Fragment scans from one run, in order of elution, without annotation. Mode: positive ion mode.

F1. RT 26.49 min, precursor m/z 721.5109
(704.2198; 10)
(703.5432; 100)
(702.6340; 30)
(680.5236; 10)
(663.5507; 31)
(662.3063; 9)
(661.4805; 31)
(651.4855; 9)
(639.3621; 23)
(638.5241; 10)
(635.6569; 8)
(625.6454; 9)
(623.5721; 28)
(621.5262; 9)
(604.7811; 9)
(598.6313; 11)
(595.2325; 9)
(589.3622; 9)
(587.5451; 14)
(581.3934; 44)
(579.4868; 12)
(578.2036; 8)
(577.1750; 8)
(571.2405; 14)
(563.5039; 13)
(554.6891; 22)
(483.0367; 15)
(465.3047; 21)
(464.3245; 10)
(437.1848; 29)
(398.3239; 8)
(397.3355; 33)
(381.2407; 10)
(366.3252; 11)
(329.2812; 8)
(184.0863; 65)

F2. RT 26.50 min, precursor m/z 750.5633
(741.3291; 17)
(733.7075; 16)
(732.6768; 87)
(731.7151; 40)
(714.7316; 14)
(707.5257; 100)
(694.7446; 13)
(692.6533; 47)
(691.6033; 18)
(690.6323; 18)
(689.8876; 16)
(675.7647; 12)
(668.6844; 14)
(664.9689; 14)
(663.5436; 58)
(652.4783; 12)
(649.4830; 9)
(635.1613; 14)
(626.6973; 57)
(617.7346; 10)
(609.5114; 16)
(607.4015; 14)
(583.4968; 21)
(559.0983; 9)
(556.4449; 14)
(522.6110; 15)
(509.5156; 10)
(467.2545; 13)
(460.3424; 10)
(445.3572; 11)
(392.3296; 35)
(387.4097; 20)
(364.3241; 81)
(361.4148; 11)
(359.3452; 18)
(184.1057; 19)

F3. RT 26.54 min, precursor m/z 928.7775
(911.7129; 22)
(910.7062; 100)
(896.8475; 5)
(868.7750; 18)
(843.5638; 6)
(796.5588; 10)
(745.5359; 7)
(718.7841; 5)
(690.5151; 12)
(675.4494; 5)
(672.6625; 7)
(671.8680; 10)
(646.3704; 5)
(645.4580; 5)
(644.5256; 14)
(643.5566; 8)
(627.5402; 7)
(617.5931; 4)
(496.3685; 11)
(323.2288; 6)

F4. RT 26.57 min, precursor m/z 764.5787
(747.7487; 16)
(746.6569; 83)
(745.6865; 34)
(733.6132; 5)
(729.7740; 6)
(728.6613; 6)
(721.5018; 4)
(706.7527; 7)
(705.6399; 9)
(704.5591; 6)
(703.3929; 7)
(679.5676; 5)
(663.5676; 8)
(623.4930; 7)
(551.4763; 4)
(547.5505; 11)
(526.6047; 6)
(523.5137; 42)
(521.4865; 17)
(519.4539; 14)
(509.5533; 5)
(508.5920; 18)
(507.4342; 9)
(495.4662; 100)
(493.5155; 36)
(491.5436; 34)

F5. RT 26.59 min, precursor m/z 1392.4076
(1374.9984; 100)
(1364.2185; 8)
(1335.8997; 25)
(1331.4637; 50)
(1327.8208; 10)
(1260.4172; 10)
(1204.9271; 12)
(1179.8380; 35)
(824.3629; 54)
(818.3806; 33)
(739.5310; 19)
(691.7056; 16)
(602.1255; 26)

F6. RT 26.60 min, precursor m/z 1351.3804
(1334.1826; 100)
(1302.1962; 24)
(1292.0271; 36)
(1290.2428; 13)
(1182.0800; 9)
(1094.5914; 9)
(1069.7500; 16)
(1002.8049; 12)
(792.8311; 7)
(397.3607; 6)
(369.2757; 13)

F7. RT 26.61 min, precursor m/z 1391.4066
(1374.0148; 100)
(1373.0306; 33)
(1371.9562; 7)
(1362.1030; 45)
(1359.3762; 20)
(1344.2734; 7)
(1337.2821; 15)
(1335.6132; 13)
(1333.9742; 17)
(1331.0824; 43)
(1325.1248; 12)
(1323.1831; 8)
(1320.1599; 30)
(1259.8396; 13)
(1229.8595; 10)
(1139.9410; 11)
(1118.8474; 5)
(1097.6714; 16)
(913.3188; 26)
(878.6470; 14)
(845.9965; 7)
(728.5881; 28)
(630.5128; 9)
(601.2663; 4)
(479.3372; 24)

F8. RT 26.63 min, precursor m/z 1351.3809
(1334.1616; 100)
(1333.2648; 91)
(1313.4622; 42)
(1309.5417; 62)
(1303.2157; 43)
(1302.1323; 35)
(1261.0199; 59)
(1247.1049; 12)
(1154.2861; 5)
(1150.0956; 5)
(1095.6486; 24)
(1094.7694; 28)
(1060.6953; 8)
(1031.0065; 38)
(1003.0185; 12)
(943.6935; 37)
(793.6343; 11)
(774.7339; 16)
(747.5259; 46)
(624.6511; 39)
(585.9407; 31)
(430.0848; 8)
(355.1611; 17)

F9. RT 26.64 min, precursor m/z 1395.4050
(1378.1385; 38)
(1377.3419; 100)
(1366.2018; 5)
(1351.0645; 7)
(1335.4778; 9)
(1334.7952; 18)
(1313.6836; 4)
(1282.1964; 42)
(1234.3481; 10)
(1233.0353; 40)
(1120.9513; 11)
(1115.0592; 26)
(1066.9148; 39)
(1009.5790; 20)
(846.6183; 28)
(845.5876; 9)
(792.7308; 5)
(760.5526; 21)

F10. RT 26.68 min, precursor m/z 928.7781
(911.7697; 24)
(910.7126; 100)
(898.8632; 5)
(884.7896; 5)
(870.8064; 12)
(869.9044; 15)
(868.7088; 17)
(867.0761; 8)
(865.7482; 5)
(846.6792; 5)
(761.4370; 4)
(745.5895; 6)
(690.5628; 9)
(676.5947; 10)
(672.5839; 14)
(664.5737; 32)
(646.6085; 10)
(645.5702; 12)
(644.6384; 9)
(643.7708; 18)
(628.5773; 7)
(627.6602; 4)
(617.5047; 7)
(615.5826; 8)
(504.3773; 20)
(478.5486; 8)

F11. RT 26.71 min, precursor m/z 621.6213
(621.6176; 99)
(604.5466; 12)
(603.6322; 54)
(602.6323; 17)
(562.8705; 10)
(561.5906; 11)
(399.0652; 9)
(365.3015; 35)
(353.3085; 54)
(347.4015; 39)
(343.2310; 9)
(341.4185; 13)
(338.3445; 58)
(323.3801; 13)
(322.3863; 10)
(313.3793; 13)
(309.2720; 81)
(297.3251; 14)
(295.3232; 7)
(291.3303; 32)
(281.2273; 100)
(267.2044; 12)
(263.2528; 38)
(253.2260; 46)
(239.2663; 19)
(225.2595; 46)
(211.1964; 17)
(197.1786; 23)
(193.1991; 11)
(183.1067; 30)
(169.2180; 55)
(165.1306; 9)
(155.0612; 65)
(150.9519; 7)
(141.0427; 37)
(127.1674; 13)

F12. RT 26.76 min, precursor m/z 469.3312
(452.3316; 7)
(451.3780; 15)
(411.1784; 11)
(387.2282; 21)
(353.0687; 5)
(329.1971; 100)
(184.1915; 5)
(183.2006; 8)

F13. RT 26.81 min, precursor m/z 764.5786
(747.5385; 32)
(746.6145; 100)
(745.7190; 44)
(733.6647; 8)
(729.7538; 13)
(722.9194; 5)
(721.7675; 5)
(721.0985; 5)
(706.8940; 7)
(705.5969; 15)
(704.5834; 17)
(683.1818; 7)
(681.8537; 5)
(679.4519; 16)
(677.6402; 7)
(663.5578; 23)
(661.5748; 5)
(648.6398; 5)
(645.4780; 5)
(639.4194; 5)
(623.4254; 27)
(614.3026; 6)
(605.6400; 5)
(553.7568; 5)
(541.0711; 6)
(517.9823; 5)
(516.5272; 5)
(507.9567; 7)
(493.5287; 21)
(438.2245; 6)
(422.4310; 5)
(421.3265; 5)
(380.7939; 11)
(317.2813; 5)
(273.1888; 5)
(184.0978; 9)

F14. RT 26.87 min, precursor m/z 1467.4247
(1450.3248; 26)
(1419.2557; 11)
(1403.3954; 10)
(1401.1564; 10)
(1269.0131; 24)
(1213.9528; 34)
(1184.8776; 21)
(1051.2089; 7)
(1045.6759; 17)
(968.4857; 23)
(877.7137; 19)
(875.4017; 100)
(864.7860; 57)
(848.6566; 8)
(814.5391; 23)
(621.6326; 23)

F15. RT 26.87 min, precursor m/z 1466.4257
(1449.1459; 5)
(1448.0480; 49)
(1435.5543; 18)
(1433.7144; 54)
(1408.7089; 57)
(1392.1752; 7)
(1364.2914; 23)
(1361.1718; 43)
(1298.0132; 18)
(1292.2509; 29)
(1233.6890; 57)
(1210.8562; 26)
(1190.6989; 54)
(991.0361; 40)
(919.3691; 53)
(898.1237; 90)
(888.0983; 40)
(875.5299; 32)
(874.3949; 100)
(873.7651; 86)
(871.5974; 20)
(865.6161; 56)
(864.4944; 24)
(863.3391; 57)
(859.5754; 17)
(786.5471; 44)
(589.4948; 31)
(485.3616; 54)
(477.4072; 21)

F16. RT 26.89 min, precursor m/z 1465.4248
(1450.9862; 26)
(1448.4508; 21)
(1447.0734; 100)
(1427.1930; 15)
(1424.1134; 16)
(1413.3712; 14)
(1409.2764; 18)
(1406.1819; 65)
(1404.7577; 45)
(1402.9727; 24)
(1358.9532; 26)
(1343.9735; 16)
(1309.4524; 37)
(1304.3271; 33)
(1292.2528; 15)
(1280.1968; 32)
(1223.7898; 24)
(1185.0675; 40)
(1171.1689; 14)
(1143.2826; 22)
(1116.0828; 23)
(1098.2742; 16)
(1051.0085; 22)
(902.5046; 27)
(890.8589; 19)
(889.5184; 29)
(875.4056; 15)
(873.4600; 56)
(870.8013; 20)
(863.4657; 15)
(847.4729; 68)
(815.5758; 19)
(591.2713; 44)
(589.4293; 37)
(507.1794; 18)
(503.2975; 26)

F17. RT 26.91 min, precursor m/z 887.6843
(887.8676; 12)
(887.6904; 55)
(887.5630; 1)
(886.6815; 100)
(886.5479; 1)
(886.4676; 1)
(886.3652; 1)

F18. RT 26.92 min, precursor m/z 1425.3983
(1409.1362; 60)
(1408.1365; 100)
(1392.6440; 7)
(1391.5604; 8)
(1390.2415; 18)
(1387.0350; 7)
(1373.0383; 17)
(1371.4506; 13)
(1368.3337; 16)
(1366.2843; 8)
(1266.3606; 7)
(1177.0237; 4)
(1174.3850; 7)
(1173.0358; 5)
(1158.9891; 5)
(877.6769; 26)
(873.7167; 10)
(852.0718; 13)
(851.4288; 79)
(849.5981; 50)
(846.5424; 14)
(838.6957; 8)
(829.7268; 17)
(825.3887; 9)
(823.7434; 40)
(799.7694; 14)
(786.0087; 15)
(773.5006; 4)
(695.5991; 11)
(617.3140; 4)
(604.7027; 10)
(603.6864; 5)
(577.7803; 8)
(575.7062; 37)

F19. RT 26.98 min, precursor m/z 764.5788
(748.8497; 7)
(747.5864; 19)
(746.6434; 100)
(745.6638; 29)
(731.6854; 6)
(729.6690; 12)
(728.5793; 8)
(721.4750; 10)
(708.6247; 8)
(706.8956; 17)
(705.7747; 26)
(704.7448; 11)
(696.3988; 13)
(690.5531; 5)
(683.3715; 6)
(682.4706; 8)
(679.5017; 18)
(663.5928; 13)
(652.5801; 7)
(648.4142; 7)
(623.5098; 41)
(622.5075; 6)
(597.4431; 6)
(579.5579; 6)
(563.5775; 6)
(536.6560; 5)
(521.4875; 7)
(497.5829; 12)
(493.5846; 10)
(467.5544; 7)
(450.3187; 5)
(382.2889; 6)
(235.2362; 5)
(186.2398; 5)
(184.1680; 11)
(159.1442; 5)

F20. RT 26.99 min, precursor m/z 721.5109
(704.5153; 11)
(703.7850; 100)
(702.8112; 42)
(689.6837; 12)
(685.4584; 11)
(665.7961; 13)
(663.5056; 40)
(662.3696; 14)
(661.4688; 31)
(653.4425; 14)
(639.4334; 34)
(637.7929; 10)
(635.5417; 11)
(623.6985; 10)
(609.6163; 18)
(605.7632; 12)
(597.5417; 28)
(581.5793; 22)
(580.6364; 11)
(573.5079; 12)
(561.5222; 11)
(554.4578; 11)
(519.3776; 12)
(496.3640; 11)
(465.3605; 10)
(440.5185; 10)
(437.2560; 42)
(397.0567; 12)
(379.2449; 9)
(364.2440; 20)
(339.3633; 20)
(309.2654; 14)
(221.2623; 10)
(185.1265; 16)
(184.0382; 95)
(181.1069; 11)

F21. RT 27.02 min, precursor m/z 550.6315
(550.6321; 100)
(550.5423; 16)
(550.4640; 1)
(549.6140; 1)
(549.5281; 6)

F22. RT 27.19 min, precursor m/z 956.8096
(943.3044; 12)
(939.8600; 28)
(938.8005; 53)
(937.8581; 12)
(929.8667; 8)
(924.5864; 11)
(913.7299; 23)
(912.0590; 7)
(910.8788; 12)
(898.7852; 20)
(896.6868; 22)
(882.9703; 14)
(872.7839; 8)
(870.7949; 7)
(870.0130; 7)
(854.8229; 14)
(842.7889; 11)
(773.7390; 29)
(746.5662; 15)
(719.5549; 9)
(718.5384; 100)
(712.3438; 9)
(700.5975; 49)
(683.6457; 10)
(658.5203; 47)
(657.5893; 89)
(653.6877; 10)
(649.5615; 7)
(605.6755; 7)
(589.6701; 7)
(524.3550; 27)
(496.2953; 19)
(478.4844; 31)
(434.3806; 9)
(379.4562; 8)
(307.2488; 8)

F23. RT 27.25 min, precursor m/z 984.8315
(967.7852; 50)
(966.9379; 100)
(966.2024; 56)
(953.8167; 33)
(948.6869; 18)
(938.8544; 32)
(926.8807; 30)
(925.6330; 16)
(924.7390; 35)
(902.6367; 27)
(747.6812; 32)
(733.4904; 37)
(732.4844; 95)
(731.0277; 16)
(720.6481; 30)
(719.6100; 20)
(702.4064; 17)
(505.3513; 40)
(504.4440; 20)
(478.2825; 20)

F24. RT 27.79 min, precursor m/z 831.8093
(814.8715; 7)
(572.5825; 90)
(571.6191; 100)
(570.6362; 32)
(525.5308; 20)
(524.5287; 24)
(523.5144; 10)

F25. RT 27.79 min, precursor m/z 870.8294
(854.0190; 36)
(853.0525; 75)
(828.8176; 21)
(820.7940; 12)
(813.6690; 10)
(810.6973; 63)
(802.9629; 63)
(789.7085; 16)
(785.6236; 35)
(783.6120; 10)
(767.9239; 22)
(765.4881; 26)
(726.7693; 32)
(712.6382; 31)
(703.8561; 15)
(688.9322; 47)
(631.9553; 36)
(621.5787; 10)
(614.5861; 9)
(611.7006; 26)
(601.3173; 27)
(599.6015; 28)
(597.5634; 100)
(588.5156; 57)
(569.6533; 54)
(549.5369; 30)
(547.5754; 50)
(534.2953; 16)
(523.6678; 12)
(521.9515; 18)
(461.1483; 25)
(459.3782; 23)
(387.7904; 24)
(344.3397; 16)
(309.1082; 21)
(205.2107; 34)

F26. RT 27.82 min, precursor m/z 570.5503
(496.5809; 11)
(328.3863; 15)
(299.2886; 15)
(272.3425; 100)
(254.2998; 24)
(225.2166; 57)
(207.2470; 6)
(149.1312; 8)
(137.1185; 6)
(135.0983; 12)
(123.0961; 5)
(121.0379; 6)

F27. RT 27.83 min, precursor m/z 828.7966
(600.5633; 29)
(599.5681; 66)
(578.6157; 4)
(577.5836; 11)
(574.5503; 9)
(573.5629; 21)
(572.5483; 40)
(571.5782; 100)
(569.6542; 65)
(568.8156; 4)
(550.5912; 6)
(549.5754; 14)
(546.5495; 19)
(545.5718; 49)
(543.5634; 5)
(523.5677; 24)

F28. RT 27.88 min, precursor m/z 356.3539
(339.3834; 100)
(325.0493; 4)
(296.3360; 58)
(282.2397; 23)
(268.2206; 13)
(266.2675; 14)
(239.1837; 20)
(200.2114; 14)
(186.0934; 7)
(106.0899; 34)

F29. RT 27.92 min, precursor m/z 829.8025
(829.7907; 25)
(813.8509; 5)
(575.5922; 4)
(574.5531; 6)
(573.5627; 13)
(572.5650; 10)
(571.6453; 100)
(570.6748; 50)
(524.5666; 24)
(523.5558; 13)

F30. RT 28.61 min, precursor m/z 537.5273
(519.8993; 27)
(503.8969; 5)
(309.3143; 7)
(297.2064; 27)
(282.2546; 6)
(281.2529; 100)
(279.9055; 5)
(263.2971; 39)
(253.2612; 6)
(239.2571; 21)
(225.1712; 41)
(221.2665; 5)
(169.1357; 25)
(165.1630; 7)
(141.0794; 27)
(136.9672; 8)
(127.1237; 19)
(123.1027; 8)
(113.1435; 15)

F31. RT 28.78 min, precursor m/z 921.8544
(921.8594; 100)
(904.9577; 16)
(903.7739; 6)
(889.8171; 4)
(862.8871; 3)
(861.7659; 5)
(754.7787; 6)
(749.7170; 4)
(683.5247; 8)
(681.7143; 16)
(679.6284; 8)
(674.7504; 6)
(667.7147; 3)
(665.6514; 8)
(653.7197; 3)
(651.7305; 15)
(643.8252; 3)
(639.5879; 19)
(637.6331; 21)
(622.7004; 6)
(612.4714; 4)
(611.7228; 11)
(607.5846; 4)
(594.7531; 3)
(593.6464; 4)
(583.6934; 5)
(577.7793; 6)
(564.4525; 4)
(563.7076; 40)
(561.5494; 5)
(552.1218; 4)
(545.5969; 4)
(399.3554; 8)
(371.2945; 6)
(369.2589; 4)
(368.3576; 6)

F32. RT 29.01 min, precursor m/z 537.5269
(519.9005; 5)
(309.3215; 8)
(297.3008; 51)
(281.2308; 100)
(269.2701; 6)
(239.2984; 23)
(183.0688; 12)
(169.1096; 26)
(165.1319; 5)
(155.0663; 21)
(151.1599; 11)
(141.1458; 25)
(137.0840; 5)
(123.0738; 11)
(99.0784; 17)

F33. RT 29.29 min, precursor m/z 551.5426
(533.6518; 13)
(496.0729; 6)
(495.2410; 100)
(469.2245; 6)
(311.3656; 7)
(309.3292; 7)
(298.9731; 5)
(297.2791; 15)
(295.2866; 23)
(291.3372; 6)
(281.3050; 11)
(277.2621; 10)
(257.2354; 6)
(253.3066; 8)
(239.1621; 47)
(225.2472; 9)
(221.2634; 5)
(183.1756; 9)
(169.2092; 8)
(165.1906; 8)
(155.1667; 6)
(151.1779; 5)
(141.1699; 14)
(137.1385; 6)
(127.0104; 10)
(113.1550; 8)
(99.0207; 8)

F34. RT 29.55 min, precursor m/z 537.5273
(528.3439; 5)
(520.3312; 13)
(519.5037; 25)
(479.3107; 8)
(309.3591; 11)
(297.3714; 32)
(281.2786; 100)
(257.3192; 6)
(239.2500; 17)
(225.2110; 42)
(183.2289; 10)
(169.1298; 17)
(141.1620; 14)
(137.1773; 11)
(125.1672; 7)
(123.1473; 6)
(99.0498; 11)

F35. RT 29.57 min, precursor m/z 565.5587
(548.0634; 7)
(537.3656; 5)
(505.4810; 5)
(463.2755; 10)
(327.3849; 9)
(325.3839; 14)
(310.3366; 7)
(309.2857; 100)
(299.2806; 7)
(297.2966; 73)
(291.3526; 32)
(281.2949; 54)
(267.1124; 13)
(257.1912; 12)
(253.2000; 44)
(235.2350; 6)
(225.2048; 22)
(221.2812; 10)
(211.2534; 8)
(179.1655; 4)
(155.1815; 39)
(151.1571; 6)
(141.0815; 39)
(127.1435; 29)
(125.1007; 11)

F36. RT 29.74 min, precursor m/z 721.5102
(704.4560; 18)
(703.5169; 100)
(686.8906; 9)
(685.9690; 7)
(685.2566; 14)
(678.6204; 12)
(667.6885; 7)
(663.5118; 31)
(661.3401; 24)
(647.6707; 13)
(639.2613; 26)
(638.0273; 10)
(636.8999; 17)
(623.5905; 16)
(617.5463; 7)
(601.6448; 9)
(597.7297; 17)
(590.6538; 10)
(589.3923; 11)
(579.6766; 9)
(552.4193; 8)
(549.6116; 7)
(543.3433; 7)
(541.5240; 7)
(443.4229; 8)
(437.4380; 19)
(387.1321; 12)
(381.2989; 14)
(372.3026; 7)
(366.4327; 15)
(364.4223; 7)
(363.2814; 9)
(338.6835; 13)
(310.8027; 7)
(184.8953; 16)
(184.0511; 55)

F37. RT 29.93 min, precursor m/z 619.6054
(601.5732; 50)
(559.6617; 13)
(391.4648; 17)
(379.3967; 13)
(351.3678; 57)
(349.2106; 34)
(345.4101; 25)
(337.3979; 18)
(321.3304; 16)
(317.2773; 14)
(309.2893; 100)
(307.3094; 30)
(293.2343; 28)
(291.3454; 36)
(289.3369; 16)
(281.2834; 35)
(265.2129; 12)
(263.3144; 13)
(253.2845; 26)
(247.1768; 12)
(239.2863; 11)
(225.2861; 13)
(211.2248; 15)
(205.1905; 13)
(197.2146; 27)
(191.2088; 13)
(183.1666; 38)
(179.1182; 14)
(169.0944; 42)
(155.1735; 37)
(151.0574; 12)
(141.0983; 29)
(136.9997; 12)
(135.1004; 15)
(127.0718; 13)
(113.0700; 19)

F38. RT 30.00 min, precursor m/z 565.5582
(548.2679; 5)
(547.5793; 16)
(519.2828; 5)
(477.2948; 6)
(327.3925; 9)
(325.3301; 13)
(309.2415; 100)
(299.3294; 13)
(297.2322; 39)
(291.2624; 47)
(285.2427; 4)
(282.2091; 11)
(281.2559; 42)
(263.2946; 9)
(257.2705; 5)
(253.2077; 41)
(239.2138; 15)
(225.2009; 11)
(197.2414; 13)
(183.1572; 24)
(179.1549; 4)
(169.1776; 28)
(165.1896; 7)
(155.0016; 31)
(151.1289; 8)
(141.0737; 27)
(127.1504; 14)
(123.1107; 9)

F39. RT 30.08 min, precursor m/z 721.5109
(704.7752; 15)
(703.6613; 23)
(702.7850; 68)
(695.3302; 10)
(693.8561; 11)
(689.5966; 14)
(686.4364; 14)
(678.5054; 12)
(663.4156; 36)
(662.6939; 14)
(661.4549; 30)
(653.5869; 11)
(651.5923; 13)
(636.4021; 11)
(633.4053; 21)
(623.5472; 15)
(597.6171; 10)
(591.2189; 15)
(561.3375; 11)
(559.3542; 11)
(541.5196; 11)
(533.3707; 21)
(490.5352; 15)
(457.4766; 18)
(454.3923; 20)
(443.2437; 13)
(435.3264; 10)
(397.3142; 50)
(392.4188; 10)
(387.3499; 11)
(366.3210; 23)
(364.4424; 18)
(343.3043; 15)
(317.2661; 10)
(185.0802; 31)
(183.9719; 100)

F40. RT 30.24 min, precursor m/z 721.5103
(712.3922; 24)
(704.5744; 18)
(703.7751; 53)
(702.8841; 26)
(694.7118; 14)
(687.1368; 33)
(663.3353; 100)
(661.4845; 52)
(653.4719; 24)
(639.1980; 92)
(636.6503; 36)
(623.5804; 19)
(619.7540; 11)
(605.3808; 17)
(603.3113; 19)
(597.6181; 12)
(595.5435; 21)
(591.4607; 11)
(581.4279; 38)
(580.6508; 25)
(578.8724; 14)
(573.7725; 10)
(571.1577; 35)
(486.4782; 14)
(466.0705; 19)
(438.3447; 13)
(431.6688; 9)
(420.4000; 15)
(397.3326; 48)
(377.7871; 15)
(357.2861; 13)
(338.3947; 34)
(311.2153; 15)
(303.0899; 10)
(185.0139; 12)
(184.0545; 77)

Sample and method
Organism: Homo sapiens
MS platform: LTQ Orbitrap Velos
Study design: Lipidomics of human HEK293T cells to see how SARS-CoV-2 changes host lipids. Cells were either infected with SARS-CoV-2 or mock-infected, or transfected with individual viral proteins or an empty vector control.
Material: cells
Treatment: GFP plasmid
Strain: HEK293T
Time: 48 h
Study: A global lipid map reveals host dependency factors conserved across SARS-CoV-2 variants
